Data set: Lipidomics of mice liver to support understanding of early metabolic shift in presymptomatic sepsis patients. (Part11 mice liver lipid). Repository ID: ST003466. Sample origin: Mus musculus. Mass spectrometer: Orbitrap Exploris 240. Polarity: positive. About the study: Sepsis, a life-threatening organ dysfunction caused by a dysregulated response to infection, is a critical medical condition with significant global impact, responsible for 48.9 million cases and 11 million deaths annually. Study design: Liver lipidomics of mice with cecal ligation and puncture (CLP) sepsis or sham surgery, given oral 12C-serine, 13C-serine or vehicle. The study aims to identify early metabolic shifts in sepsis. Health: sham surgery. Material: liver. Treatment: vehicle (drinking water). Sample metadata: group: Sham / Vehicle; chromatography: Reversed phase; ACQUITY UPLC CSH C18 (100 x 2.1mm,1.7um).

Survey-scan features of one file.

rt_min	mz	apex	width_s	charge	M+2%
7.43	815.053	3.7e5	3	-	-
7.43	482.404	3.0e5	3	-	-
7.44	423.770	4.6e5	3	-	-
7.45	908.291	1.0e6	5	-	-
7.45	910.292	7.3e5	3	-	-
7.45	705.525	6.2e5	6	-	-
7.45	831.067	4.9e5	4	-	-
7.46	749.532	1.2e6	7	-	-
7.46	388.394	1.1e6	10	-	-
7.46	816.262	1.1e6	4	1	-
7.46	518.493	3.6e5	3	-	-
7.47	880.260	1.5e6	4	1	-
7.47	794.562	9.4e5	3	-	-
7.47	202.400	4.3e5	5	-	-
7.49	863.562	1.2e6	3	-	-
7.49	202.149	1.0e6	4	-	-
7.50	577.519	2.0e6	8	-	-
7.57	798.528	1.5e6	6	-	-
7.59	227.449	2.0e6	10	-	-
7.61	227.452	1.2e6	6	-	-
7.63	812.040	1.9e6	4	-	-
7.65	1190.318	1.8e6	5	2	-
7.65	399.264	9.1e5	5	-	-
7.66	843.523	1.4e6	6	-	-
7.66	1198.814	1.2e6	3	-	-
7.67	1182.332	2.1e6	4	2	-
7.67	848.543	2.0e6	6	-	-
7.67	799.537	1.1e6	4	-	-
7.67	690.509	8.0e5	6	-	-
7.68	838.511	9.8e5	5	-	-
7.70	914.529	9.6e5	5	1	-
7.70	794.062	8.7e5	9	1	-
7.70	768.553	7.5e5	5	-	-
7.70	1161.853	6.7e5	3	-	-
7.71	804.556	1.2e6	8	-	-
7.71	846.538	6.0e5	6	-	-
7.71	791.054	5.8e5	5	-	-
7.72	865.531	7.8e5	8	-	-
7.72	942.528	7.0e5	5	-	-
7.72	1195.336	5.9e5	3	2	-
7.72	304.300	1.8e5	4	-	-
7.73	1196.338	9.3e5	4	-	-
7.73	831.568	6.8e5	14	-	-
7.73	783.070	6.2e5	8	-	-
7.74	793.555	1.0e6	8	-	-
7.74	371.240	3.4e5	5	-	-
7.75	805.555	6.7e5	10	-	-
7.75	864.525	6.2e5	14	-	-
7.75	728.268	4.0e5	10	-	-
7.77	830.566	1.6e6	8	-	-
7.77	1208.845	6.1e5	5	-	-
7.78	868.539	1.1e6	9	1	-
7.78	1498.084	5.9e5	8	-	-
7.78	891.545	5.7e5	13	1	-
7.78	875.559	4.5e5	6	-	-
7.79	788.544	9.8e5	7	-	-
7.79	807.067	8.4e5	9	-	-
7.79	717.588	7.2e5	9	1	-
7.79	825.546	4.8e5	7	-	-
7.79	821.548	3.1e5	5	-	-
7.80	842.566	1.3e6	9	1	-
7.80	704.229	1.1e6	9	-	-
7.80	1173.317	5.1e5	9	-	-
7.81	785.511	1.7e6	10	-	-
7.81	816.551	1.3e6	7	1	-
7.81	824.472	8.9e5	9	1	-
7.81	940.544	6.0e5	7	-	-
7.81	803.554	5.4e5	7	2	-
7.81	968.541	4.8e5	15	-	-
7.81	857.672	4.1e5	11	-	-
7.81	371.102	3.8e5	10	-	-
7.82	795.572	1.3e6	8	-	-
7.82	740.436	1.3e6	9	-	-
7.82	740.590	1.0e6	7	-	-
7.82	599.504	8.4e5	7	-	-
7.82	816.591	6.4e5	9	1	-
7.82	742.573	4.1e5	9	-	-
7.83	411.770	6.7e5	9	-	-
7.83	856.584	5.1e5	9	-	-
7.83	1162.773	4.4e5	7	-	-
7.83	787.548	4.2e5	6	-	-
7.84	813.611	1.3e6	9	1	-
7.84	782.030	1.1e6	8	-	-
7.84	823.593	9.0e5	9	-	-
7.84	1499.090	5.6e5	8	-	-
7.84	1176.827	5.5e5	6	-	-
7.84	854.232	5.3e5	6	-	-
7.84	853.228	5.1e5	9	-	-
7.84	227.447	3.9e5	8	-	-
7.85	759.999	5.9e5	8	-	-
7.85	837.611	4.4e5	5	-	-
7.85	806.617	4.3e5	8	-	-
7.86	794.567	1.1e6	7	-	-
7.86	796.078	7.0e5	9	-	-
7.86	600.507	2.4e5	6	-	-
7.87	778.472	1.7e6	9	1	-
7.87	874.556	8.5e5	14	-	-
7.87	242.121	3.6e5	3	-	-
7.87	941.547	2.1e5	5	-	-
7.89	846.599	8.7e5	14	-	-
7.89	846.457	5.4e5	12	-	-
7.89	350.254	2.4e5	44	-	-
7.89	283.175	1.9e5	5	-	-
7.91	940.544	5.4e5	6	-	-
7.91	942.542	2.9e5	4	-	-
7.94	540.447	1.8e5	5	-	-
7.95	814.573	2.6e5	6	-	-
7.96	860.615	2.5e5	12	-	-
7.97	760.202	3.8e5	13	-	-
7.97	570.457	2.0e5	5	-	-
7.98	940.287	6.3e5	8	1	-
7.98	788.479	2.5e5	14	-	-
7.98	614.484	1.8e5	6	-	-
7.99	482.405	3.4e5	17	-	-
7.99	214.918	3.0e5	9	-	-
7.99	238.099	2.7e5	9	-	-
8.00	889.233	1.6e6	7	1	75
8.00	951.282	1.2e6	8	-	-
8.00	815.215	8.8e5	8	1	71
8.00	300.145	4.8e5	98	-	-
8.00	371.101	4.6e5	13	-	-
8.00	950.282	4.4e5	6	-	-
8.00	231.564	2.5e5	5	-	-
8.00	231.314	2.4e5	7	-	-
8.00	685.480	2.3e5	5	-	-
8.00	909.248	2.3e5	3	-	-
8.00	231.820	1.9e5	7	-	-
8.02	925.148	1.6e6	8	1	50
8.02	945.198	1.6e6	8	1	86
8.02	925.173	1.4e6	8	1	49
8.02	965.296	1.1e6	8	-	-
8.02	938.285	7.5e5	8	1	-
8.02	925.114	5.3e5	9	1	-
8.02	231.071	4.3e5	8	-	-
8.02	654.124	4.2e5	7	-	-
8.02	746.174	3.8e5	6	-	-
8.02	445.120	3.7e5	7	-	-
8.02	356.070	3.7e5	9	-	-
8.02	225.043	3.6e5	9	-	-
8.02	308.026	3.5e5	7	-	-
8.02	231.064	2.8e5	9	-	-
8.02	231.570	2.7e5	9	-	-
8.02	239.149	2.0e5	20	-	-
8.03	925.392	1.7e6	8	1	43
8.03	355.070	9.1e5	8	-	-
8.03	268.978	5.9e5	8	-	-
8.03	834.224	5.4e5	7	-	-
8.03	429.089	3.2e5	9	-	-
8.03	274.274	3.0e5	10	-	-
8.03	231.321	3.0e5	10	-	-
8.03	223.064	2.6e5	11	-	-
8.03	282.905	2.5e5	9	-	-
8.03	357.067	2.3e5	6	-	-
8.04	925.368	1.4e6	7	1	40
8.04	359.028	8.5e5	8	1	20
8.04	744.176	8.1e5	9	-	-
8.04	299.062	7.9e5	8	-	-
8.04	878.283	6.6e5	7	1	64
8.04	285.009	5.6e5	7	-	-
8.04	932.216	2.9e5	8	-	-
8.04	258.098	2.6e5	12	-	-
8.05	744.553	1.1e6	9	1	-
8.05	745.174	8.8e5	6	-	-
8.05	958.298	7.4e5	8	1	-
8.05	892.231	5.4e5	7	1	-
8.05	794.600	4.1e5	8	-	-
8.05	833.225	4.1e5	8	-	-
8.05	934.442	4.0e5	5	-	-
8.05	1024.619	2.8e5	9	-	-
8.05	452.395	2.8e5	9	-	-
8.05	468.389	2.7e5	28	-	-
8.05	304.300	2.6e5	63	-	-
8.05	655.122	2.6e5	6	-	-
8.05	940.460	2.5e5	10	-	-
8.06	743.174	1.0e6	9	-	-
8.06	850.489	8.4e5	11	1	-
8.07	810.502	1.1e6	9	1	-
8.07	778.538	9.1e5	10	1	-
8.07	653.125	6.0e5	9	-	-
8.07	625.518	3.6e5	11	-	-
8.07	906.314	2.7e5	9	-	-
8.07	629.551	2.7e5	7	-	-
8.07	228.105	2.1e5	10	-	-
8.07	432.280	1.9e5	5	-	-
8.08	804.489	1.5e6	9	1	19
8.08	906.606	1.4e6	8	1	21
8.08	839.627	1.1e6	10	1	-
8.08	995.603	8.3e5	9	1	56
8.08	872.471	8.2e5	9	1	-
8.08	786.013	4.1e5	9	-	-
8.08	238.099	2.1e5	78	-	-
8.09	818.564	1.0e6	7	1	-
8.09	835.224	3.1e5	10	-	-
8.09	692.560	2.0e5	6	-	-
8.10	603.534	2.4e5	7	-	-
8.10	1025.622	2.4e5	4	-	-
8.10	797.637	2.0e5	5	-	-
8.13	770.552	5.5e5	9	-	-
8.13	746.155	3.1e5	7	-	-
8.13	856.582	3.0e5	3	-	-
8.13	796.515	1.8e5	3	-	-
8.13	283.175	1.7e5	76	-	-
8.14	832.582	1.6e6	9	1	-
8.14	894.277	1.3e6	9	1	73
8.14	817.192	1.1e6	8	-	-
8.14	791.574	7.1e5	8	-	-
8.14	874.161	4.3e5	9	-	-
8.14	756.554	3.4e5	10	-	-
8.14	848.552	3.0e5	9	-	-
8.14	761.006	2.7e5	6	-	-
8.14	650.480	2.0e5	6	-	-
8.14	387.214	1.8e5	24	-	-
8.15	818.193	1.0e6	9	1	48
8.15	857.184	9.7e5	9	1	66
8.15	1469.128	4.1e5	5	1	-
8.15	745.153	4.0e5	5	-	-
8.15	755.476	3.7e5	8	-	-
8.15	236.168	3.2e5	42	-	-
8.15	600.498	2.9e5	11	-	-
8.15	628.529	1.9e5	11	-	-
8.16	830.567	2.1e6	12	1	-
8.16	789.611	9.2e5	8	1	-
8.16	846.542	5.7e5	9	1	-
8.16	656.562	3.4e5	9	-	-
8.16	331.248	3.0e5	10	-	-
8.16	528.410	2.5e5	8	-	-
8.16	396.332	1.9e5	18	-	-
8.17	873.161	7.1e5	9	-	-
8.17	575.504	5.0e5	8	1	-
8.17	1454.018	4.5e5	5	1	81
8.17	875.158	4.2e5	9	-	-
8.17	496.421	1.9e5	27	-	-
8.17	614.483	1.9e5	25	-	-
8.18	760.487	7.9e5	9	1	22
8.18	413.801	6.0e5	8	2	-
8.18	813.608	5.3e5	8	-	-
8.18	796.530	4.7e5	10	-	-
8.18	735.999	3.5e5	4	-	-
8.18	892.543	3.3e5	14	-	-
8.18	864.526	3.0e5	9	1	-
8.18	823.599	2.7e5	5	-	-
8.18	840.587	2.5e5	8	-	-
8.18	718.487	2.1e5	6	-	-
8.19	792.551	1.8e6	9	1	-
8.19	730.541	1.4e6	9	1	-
8.19	822.458	6.6e5	10	1	-
8.19	649.475	4.5e5	11	-	-
8.19	868.538	4.1e5	11	1	-
8.19	874.555	3.6e5	11	1	-
8.19	941.548	2.2e5	8	1	-
8.19	1222.197	2.0e5	5	-	-
8.19	388.254	2.0e5	11	-	-
8.19	558.422	1.9e5	13	-	-
8.20	735.497	1.2e6	7	1	-
8.20	751.470	1.0e6	7	1	19
8.20	754.475	9.3e5	9	-	-
8.20	800.474	8.7e5	9	1	-
8.20	826.597	6.0e5	8	1	-
8.20	1164.137	3.2e5	7	1	100
8.20	807.067	2.1e5	3	-	-
8.20	795.571	2.0e5	6	-	-
8.20	572.437	1.7e5	25	-	-
8.21	788.557	6.2e5	7	1	-
8.21	891.546	3.4e5	6	-	-
8.21	743.198	3.1e5	7	-	-
8.21	968.541	2.9e5	7	-	-
8.21	884.429	2.8e5	9	-	-
8.21	1464.044	2.0e5	5	-	-
8.21	1104.171	1.8e5	9	-	-
8.22	791.536	6.4e5	9	-	-
8.22	940.544	3.5e5	9	-	-
8.22	823.604	2.8e5	3	-	-
8.24	806.263	4.4e5	7	-	-
8.25	776.233	1.2e6	9	1	60
8.25	770.569	4.2e5	9	1	-
8.25	770.508	3.3e5	9	1	-
8.25	1106.170	1.9e5	7	-	-
8.26	741.194	5.0e5	10	1	-
8.26	751.538	1.8e5	6	-	-
8.27	804.264	4.6e5	9	-	-
8.27	805.265	4.1e5	7	-	-
8.27	818.277	2.5e5	11	1	65
8.29	546.486	7.4e5	11	1	-
8.29	506.493	6.7e5	9	1	-
8.30	524.504	9.1e5	9	1	7
8.30	910.218	4.8e5	9	1	66
8.30	562.459	2.3e5	11	1	-
8.31	918.607	5.3e5	9	1	-
8.31	597.593	3.2e5	9	1	-
8.33	700.234	9.7e5	9	1	46
8.39	814.562	3.8e5	9	1	-
8.39	860.616	2.1e5	11	-	-
8.40	792.591	8.6e5	11	1	-
8.40	661.480	8.1e5	7	1	12
8.40	656.526	5.9e5	9	1	-
8.40	838.561	2.0e5	8	1	-
8.41	818.566	1.8e6	7	1	19
8.41	832.583	1.2e6	7	1	-
8.41	794.565	9.7e5	7	1	-
8.41	611.465	8.4e5	7	1	11
8.41	627.439	8.0e5	7	1	12
8.41	677.454	7.1e5	8	1	16
8.41	606.510	6.0e5	7	1	-
8.41	848.472	5.1e5	10	-	-
8.41	800.521	2.9e5	9	1	-
8.41	718.574	2.4e5	12	-	-
8.41	910.443	2.1e5	10	-	-
8.41	835.546	2.0e5	6	1	-
8.41	916.459	1.9e5	11	-	-
8.41	648.557	1.9e5	7	1	-
8.42	371.240	7.5e5	39	-	-
8.42	780.489	4.8e5	9	1	16
8.42	684.558	3.5e5	8	1	-
8.42	634.541	2.9e5	8	1	-
8.42	856.583	2.0e5	6	1	-
8.42	828.551	1.8e5	4	-	-
8.43	638.270	5.9e5	8	1	33
8.43	1484.070	4.8e5	7	1	54
8.43	815.629	4.2e5	8	1	-
8.43	852.611	3.1e5	9	1	-
8.45	826.490	6.6e5	11	1	15
8.45	786.503	6.3e5	11	1	-
8.45	834.542	3.4e5	7	-	-
8.45	426.809	3.3e5	9	2	-
8.45	849.474	2.3e5	11	1	-
8.47	1024.619	2.0e5	11	1	-
8.48	774.544	9.9e5	12	1	-
8.49	283.206	1.0e6	12	1	-
8.49	561.428	2.8e5	7	1	-
8.50	584.504	7.5e5	7	1	10
8.51	612.535	9.6e5	8	1	11
8.51	598.521	2.9e5	7	1	-
8.51	577.402	2.5e5	7	1	-
8.53	804.552	2.3e5	18	1	-
8.53	590.478	1.8e5	12	1	-
8.56	282.905	3.3e5	29	-	-
8.57	822.601	9.4e5	14	1	-
8.57	288.922	2.7e5	31	-	-
8.62	779.615	2.8e5	8	1	-
8.62	742.574	2.6e5	10	1	-
8.64	350.893	2.3e5	44	-	-
8.65	982.184	3.2e5	10	1	88
8.65	788.520	2.9e5	16	1	-
8.65	750.544	2.8e5	12	1	-
8.65	1010.216	2.2e5	10	-	-
8.66	954.154	5.4e5	10	1	83
8.66	1011.217	2.4e5	8	1	55
8.67	700.235	7.0e5	14	1	-
8.68	754.539	3.9e5	10	1	-
8.71	702.236	3.2e5	14	1	-
8.74	711.566	2.0e5	10	1	-
8.79	214.918	2.6e5	69	-	-
8.82	523.451	2.1e5	13	-	-
8.82	906.606	1.9e5	9	1	24
8.86	582.457	2.0e5	11	-	-
8.89	706.541	7.3e5	9	1	13
8.89	711.496	5.9e5	8	1	-
8.89	727.471	5.6e5	9	1	18
8.89	1160.232	2.7e5	9	1	-
8.89	1163.232	2.0e5	8	-	-
8.90	637.481	1.1e6	7	1	8
8.90	653.454	9.9e5	7	1	-
8.90	581.454	5.1e5	9	-	-
8.90	674.572	2.0e5	7	1	-
8.91	660.556	6.1e5	7	1	-
8.91	747.512	2.9e5	8	-	-
8.92	632.525	1.2e6	8	1	-
8.92	656.526	2.9e5	15	-	-
8.92	1132.202	2.4e5	7	1	104
8.93	677.455	2.5e5	9	-	-
8.93	661.481	2.2e5	9	-	-
8.93	762.476	2.1e5	7	-	-
8.93	597.428	2.0e5	7	-	-
8.94	798.600	2.1e6	14	-	-
8.94	1104.170	1.0e6	9	1	82
8.94	227.176	1.8e5	7	-	-
8.95	832.582	6.9e5	9	1	-
8.95	746.509	6.4e5	9	-	-
8.95	976.524	3.3e5	10	-	-
8.95	610.184	1.8e5	3	-	-
8.96	820.622	6.9e5	9	1	-
8.96	993.567	3.9e5	11	-	-
8.96	942.562	3.4e5	10	-	-
8.96	890.081	3.0e5	8	-	-
8.96	837.663	2.4e5	7	-	-
8.96	799.038	1.7e5	3	-	-
8.97	854.074	9.8e5	9	-	-
8.97	1018.557	7.7e5	9	-	-
8.97	920.560	3.5e5	9	-	-
8.97	955.552	3.2e5	9	-	-
8.97	915.546	3.0e5	11	-	-
8.97	753.586	2.9e5	6	-	-
8.97	222.112	2.8e5	90	-	-
8.97	848.556	2.3e5	7	-	-
8.97	902.576	2.2e5	12	-	-
8.97	437.781	2.2e5	9	-	-
8.97	997.619	1.9e5	6	-	-
8.99	918.554	1.8e6	10	-	-
8.99	986.539	8.2e5	11	1	-
8.99	893.658	4.6e5	9	1	-
